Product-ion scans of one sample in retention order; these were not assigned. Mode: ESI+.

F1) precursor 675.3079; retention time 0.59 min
299.141 → 48
415.211 → 44
437.194 → 999
438.201 → 45
453.164 → 174
675.305 → 51

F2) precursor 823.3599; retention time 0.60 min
409.163 → 215
437.194 → 999
823.363 → 384

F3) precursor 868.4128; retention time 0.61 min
453.166 → 999
454.171 → 992

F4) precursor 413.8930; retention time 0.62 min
88.114 → 999
91.057 → 50
100.110 → 82
102.128 → 95
107.085 → 73
119.082 → 377
119.089 → 163
129.052 → 60
133.064 → 61
187.109 → 72
263.125 → 683
267.125 → 143
280.129 → 147
379.276 → 68
397.166 → 70
397.209 → 979
397.264 → 233
397.287 → 105

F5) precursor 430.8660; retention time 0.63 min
119.086 → 77
133.065 → 999
269.190 → 45
279.123 → 221
280.130 → 51
297.134 → 852
367.299 → 74
377.284 → 80
395.295 → 281
396.189 → 54
413.308 → 162
414.200 → 136
415.212 → 53

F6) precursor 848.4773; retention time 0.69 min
119.086 → 150
120.089 → 60
135.081 → 43
281.139 → 64
282.143 → 49
415.213 → 715
416.217 → 999
417.220 → 677
432.239 → 344
433.243 → 476
434.246 → 338

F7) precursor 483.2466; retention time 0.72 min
69.047 → 302
97.078 → 14
119.085 → 160
135.080 → 32
184.177 → 20
256.270 → 20
281.140 → 19
281.176 → 14
384.336 → 25
388.332 → 17
412.323 → 40
415.213 → 291
423.226 → 62
430.337 → 45
447.355 → 62
448.337 → 20
448.368 → 40
465.346 → 59
466.345 → 20
466.364 → 47
481.694 → 23
483.245 → 999

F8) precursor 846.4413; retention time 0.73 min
119.086 → 128
135.081 → 59
281.139 → 140
295.119 → 46
397.202 → 48
415.211 → 999
432.238 → 399
846.441 → 130

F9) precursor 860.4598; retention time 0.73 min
119.085 → 71
415.212 → 372
429.228 → 999
432.241 → 203
446.255 → 713
474.276 → 76
860.459 → 373

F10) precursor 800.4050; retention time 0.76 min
119.086 → 103
281.139 → 54
313.121 → 100
369.182 → 582
386.208 → 332
415.212 → 999
432.237 → 290
800.412 → 305

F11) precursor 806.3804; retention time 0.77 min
391.173 → 75
392.170 → 51
392.280 → 50
437.194 → 866
438.197 → 999
806.373 → 634

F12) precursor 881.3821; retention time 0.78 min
453.167 → 155
467.183 → 999
881.386 → 190

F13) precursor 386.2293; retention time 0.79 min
83.050 → 72
175.016 → 48
257.058 → 100
313.122 → 932
369.185 → 999

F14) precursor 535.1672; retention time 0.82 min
437.195 → 122
453.169 → 999
475.151 → 242
535.166 → 475

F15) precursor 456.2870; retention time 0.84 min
59.063 → 137
88.114 → 999
119.087 → 68
156.138 → 48
375.329 → 41
385.314 → 58
397.201 → 68
403.321 → 123
421.334 → 164
439.340 → 165

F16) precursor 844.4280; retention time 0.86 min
119.085 → 95
263.127 → 71
279.124 → 234
281.139 → 48
395.181 → 52
413.197 → 789
415.212 → 999
429.227 → 57
430.229 → 310
432.238 → 242
437.191 → 145
438.197 → 155
453.164 → 80
454.167 → 40
460.265 → 89
844.430 → 357

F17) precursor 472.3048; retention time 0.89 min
74.098 → 44
88.078 → 50
88.113 → 546
119.085 → 24
133.064 → 43
153.094 → 28
303.157 → 50
321.179 → 39
419.330 → 25
437.244 → 29
455.215 → 61
455.359 → 81
472.305 → 999

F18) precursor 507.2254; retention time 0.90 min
111.093 → 127
175.014 → 60
321.016 → 59
331.128 → 150
339.057 → 60
339.253 → 136
347.096 → 47
377.086 → 53
387.204 → 132
395.102 → 280
433.162 → 81
451.166 → 999
489.360 → 88
490.239 → 48

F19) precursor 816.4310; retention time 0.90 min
119.085 → 122
133.064 → 86
251.127 → 546
261.113 → 45
281.138 → 87
385.203 → 415
402.232 → 376
415.212 → 999
419.186 → 71
420.188 → 73
432.239 → 351
439.252 → 97
474.294 → 46
816.427 → 265

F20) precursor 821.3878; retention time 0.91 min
407.184 → 952
437.195 → 999
453.167 → 70
821.388 → 548

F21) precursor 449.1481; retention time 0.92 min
147.122 → 35
260.989 → 45
337.024 → 320
393.088 → 863
431.350 → 50
449.151 → 999

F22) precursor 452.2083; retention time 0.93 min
119.086 → 385
135.080 → 51
197.190 → 57
239.148 → 108
276.076 → 41
317.196 → 58
331.134 → 50
332.135 → 213
378.094 → 88
388.194 → 78
392.161 → 49
395.095 → 52
396.104 → 252
417.330 → 54
434.153 → 113
435.175 → 999
435.339 → 102
435.375 → 51
452.209 → 686

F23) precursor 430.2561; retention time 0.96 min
88.114 → 660
102.129 → 28
119.086 → 70
133.065 → 429
133.101 → 31
251.129 → 335
263.128 → 40
279.123 → 182
385.197 → 44
395.187 → 68
413.197 → 374
430.260 → 999

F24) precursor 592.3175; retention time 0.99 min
88.114 → 184
133.088 → 16
178.122 → 24
327.203 → 13
495.387 → 104
512.417 → 270
532.283 → 12
534.237 → 13
592.321 → 999

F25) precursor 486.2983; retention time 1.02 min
88.114 → 366
89.114 → 19
102.129 → 27
119.088 → 27
133.067 → 28
173.134 → 35
283.171 → 16
335.193 → 16
383.120 → 17
397.350 → 16
405.362 → 23
415.359 → 78
427.216 → 16
433.368 → 93
451.349 → 29
451.380 → 56
469.227 → 16
469.256 → 126
469.355 → 22
469.387 → 86
486.299 → 999

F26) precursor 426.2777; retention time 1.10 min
88.114 → 513
100.114 → 63
102.131 → 51
119.085 → 26
133.064 → 50
134.069 → 27
265.140 → 33
366.200 → 32
373.266 → 26
373.310 → 32
391.321 → 30
409.208 → 54
409.332 → 44
426.276 → 999

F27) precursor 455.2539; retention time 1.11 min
59.064 → 403
397.211 → 28
455.253 → 999

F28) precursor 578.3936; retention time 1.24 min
184.073 → 136
502.329 → 63
520.341 → 999
578.393 → 155

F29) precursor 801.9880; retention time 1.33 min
483.250 → 241
520.340 → 51
542.323 → 999
543.327 → 83
566.316 → 41
801.989 → 289

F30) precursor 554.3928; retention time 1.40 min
184.073 → 412
496.340 → 999
519.405 → 52
537.415 → 41
554.395 → 255

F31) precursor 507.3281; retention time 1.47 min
104.108 → 34
105.073 → 27
184.074 → 117
223.045 → 19
249.109 → 28
250.120 → 25
267.167 → 21
313.275 → 28
327.184 → 22
366.272 → 56
369.296 → 22
370.172 → 28
391.113 → 22
447.168 → 99
459.248 → 146
460.244 → 26
462.286 → 17
478.322 → 42
490.232 → 228
496.341 → 397
497.348 → 27
507.331 → 999

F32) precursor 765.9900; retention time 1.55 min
459.247 → 242
518.320 → 999
519.324 → 98
765.985 → 231

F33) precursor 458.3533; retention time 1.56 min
88.115 → 68
133.086 → 67
161.135 → 35
209.113 → 83
247.202 → 34
263.236 → 32
278.196 → 43
281.251 → 40
291.230 → 40
297.300 → 48
315.177 → 377
335.251 → 58
377.337 → 119
398.226 → 39
399.247 → 51
400.358 → 63
405.326 → 55
440.287 → 33
441.231 → 70
441.321 → 607
441.376 → 79
458.351 → 999

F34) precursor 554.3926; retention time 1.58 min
184.073 → 130
478.331 → 87
496.340 → 999
554.393 → 137

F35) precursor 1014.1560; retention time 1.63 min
459.249 → 249
460.253 → 96
518.322 → 999
519.326 → 495
1014.153 → 482

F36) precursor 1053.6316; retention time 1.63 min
104.108 → 94
459.244 → 93
478.340 → 59
496.338 → 570
497.345 → 365
518.324 → 999
519.324 → 441
520.323 → 141
522.349 → 73
534.283 → 51
534.299 → 78
535.299 → 134
544.336 → 296
545.331 → 51
545.354 → 98
811.492 → 91
995.698 → 53
1013.654 → 130
1022.647 → 70
1039.658 → 101
1039.685 → 54
1040.673 → 159

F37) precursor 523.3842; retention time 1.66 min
104.108 → 189
105.111 → 50
125.000 → 56
184.073 → 999
185.076 → 295
340.293 → 49
505.347 → 517

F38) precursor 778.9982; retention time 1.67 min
459.249 → 179
485.269 → 141
518.322 → 999
519.330 → 80
544.337 → 475
545.343 → 48
617.180 → 92
719.286 → 59
778.990 → 403

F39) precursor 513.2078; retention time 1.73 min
89.061 → 53
133.084 → 135
177.110 → 56
250.984 → 100
327.200 → 190
328.206 → 220
457.151 → 999
478.408 → 51
496.393 → 403
513.215 → 533

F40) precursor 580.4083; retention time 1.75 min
184.073 → 103
504.343 → 67
522.355 → 999
580.406 → 158

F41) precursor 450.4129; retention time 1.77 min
88.113 → 715
433.157 → 177
450.415 → 999

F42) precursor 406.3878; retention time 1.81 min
88.112 → 999
305.209 → 48
319.207 → 65
389.119 → 51
406.390 → 598

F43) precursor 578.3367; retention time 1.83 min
88.113 → 281
184.075 → 17
229.004 → 15
298.278 → 22
435.166 → 57
449.146 → 24
457.204 → 41
518.262 → 29
520.348 → 32
560.478 → 23
578.334 → 999

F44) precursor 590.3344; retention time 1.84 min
59.063 → 27
100.112 → 36
133.086 → 29
177.111 → 39
183.044 → 39
184.071 → 28
229.001 → 128
310.246 → 28
379.096 → 28
435.169 → 574
473.266 → 91
491.234 → 162
493.411 → 274
510.435 → 552
532.337 → 208
555.427 → 57
573.451 → 55
590.330 → 999

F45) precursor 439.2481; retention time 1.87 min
135.081 → 78
207.102 → 56
263.128 → 59
319.195 → 999
379.218 → 139
439.248 → 718

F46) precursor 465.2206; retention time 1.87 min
119.087 → 81
197.072 → 78
213.051 → 58
220.124 → 294
223.148 → 85
235.147 → 999
237.163 → 233
259.013 → 80
281.109 → 121
299.122 → 64
313.138 → 108
331.144 → 490
448.350 → 102
465.220 → 342

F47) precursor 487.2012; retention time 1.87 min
88.114 → 6
149.098 → 11
200.177 → 7
219.054 → 130
353.128 → 61
404.219 → 6
416.362 → 9
428.292 → 24
434.386 → 9
487.200 → 999

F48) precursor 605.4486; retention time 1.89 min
325.211 → 999
605.442 → 421

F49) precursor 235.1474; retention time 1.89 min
57.074 → 49
179.108 → 136
190.080 → 59
202.073 → 51
205.100 → 367
218.112 → 67
219.117 → 60
220.126 → 999
235.149 → 707

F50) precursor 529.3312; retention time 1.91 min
89.062 → 19
104.109 → 66
133.086 → 13
162.947 → 29
178.112 → 11
240.102 → 15
327.283 → 19
328.205 → 32
329.210 → 97
330.210 → 65
445.211 → 26
470.279 → 25
470.307 → 11
473.127 → 116
488.195 → 15
492.272 → 21
492.346 → 94
493.338 → 31
499.787 → 20
512.203 → 14
512.396 → 12
529.327 → 999

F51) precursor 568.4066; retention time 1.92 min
184.073 → 108
492.346 → 67
510.356 → 999
568.408 → 169

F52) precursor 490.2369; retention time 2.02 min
147.019 → 143
165.034 → 55
242.060 → 41
321.030 → 319
322.034 → 333
377.092 → 490
378.096 → 999
433.155 → 203
434.158 → 916
455.337 → 61

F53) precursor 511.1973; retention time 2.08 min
184.072 → 69
455.136 → 539
493.347 → 34
511.199 → 999

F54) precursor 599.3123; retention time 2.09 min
69.046 → 79
119.085 → 157
133.063 → 26
219.175 → 143
263.127 → 54
307.119 → 27
397.198 → 60
411.187 → 38
470.231 → 49
526.296 → 61
531.274 → 628
599.310 → 999

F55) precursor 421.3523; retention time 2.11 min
88.113 → 82
89.058 → 55
89.064 → 100
133.083 → 270
151.096 → 41
169.023 → 101
177.115 → 94
239.149 → 999
326.049 → 134
361.210 → 151
361.223 → 160
361.264 → 128
385.292 → 99
403.301 → 41
403.357 → 167
404.144 → 41

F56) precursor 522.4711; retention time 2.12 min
102.130 → 540
104.107 → 228
133.064 → 56
184.073 → 888
189.163 → 57
393.090 → 175
435.170 → 72
442.363 → 72
449.133 → 146
449.156 → 387
462.163 → 74
468.387 → 89
486.408 → 91
504.342 → 284
504.363 → 75
504.415 → 325
505.190 → 62
505.247 → 170
505.272 → 46
505.319 → 77
505.406 → 139
522.469 → 999

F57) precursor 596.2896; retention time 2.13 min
88.113 → 339
317.210 → 54
391.359 → 49
406.382 → 64
417.161 → 43
427.307 → 44
435.348 → 67
436.337 → 82
497.283 → 83
511.193 → 56
525.464 → 49
536.192 → 66
536.282 → 124
536.462 → 58
542.468 → 149
543.454 → 66
543.485 → 87
560.479 → 453
561.478 → 140
578.483 → 501
579.463 → 115
596.287 → 999

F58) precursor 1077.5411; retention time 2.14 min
546.353 → 170
547.268 → 92
547.354 → 137
589.326 → 999

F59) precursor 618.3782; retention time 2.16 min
88.114 → 561
531.276 → 37
618.377 → 999

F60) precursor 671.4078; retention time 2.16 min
295.195 → 637
355.218 → 53
551.435 → 999
611.467 → 252

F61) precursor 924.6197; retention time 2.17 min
195.122 → 238
377.327 → 592
394.353 → 999
531.269 → 40
924.615 → 212

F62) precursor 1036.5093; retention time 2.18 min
397.199 → 46
531.273 → 999
548.299 → 397
1036.509 → 473

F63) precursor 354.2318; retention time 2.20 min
103.076 → 43
252.139 → 49
295.195 → 999
296.198 → 129
313.175 → 45
313.214 → 46
337.226 → 48
337.303 → 88
354.232 → 436

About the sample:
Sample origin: Homo sapiens
Method: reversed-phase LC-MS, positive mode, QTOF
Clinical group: scleroderma, low risk of PAH
Material: plasma
Treatment: rest
Data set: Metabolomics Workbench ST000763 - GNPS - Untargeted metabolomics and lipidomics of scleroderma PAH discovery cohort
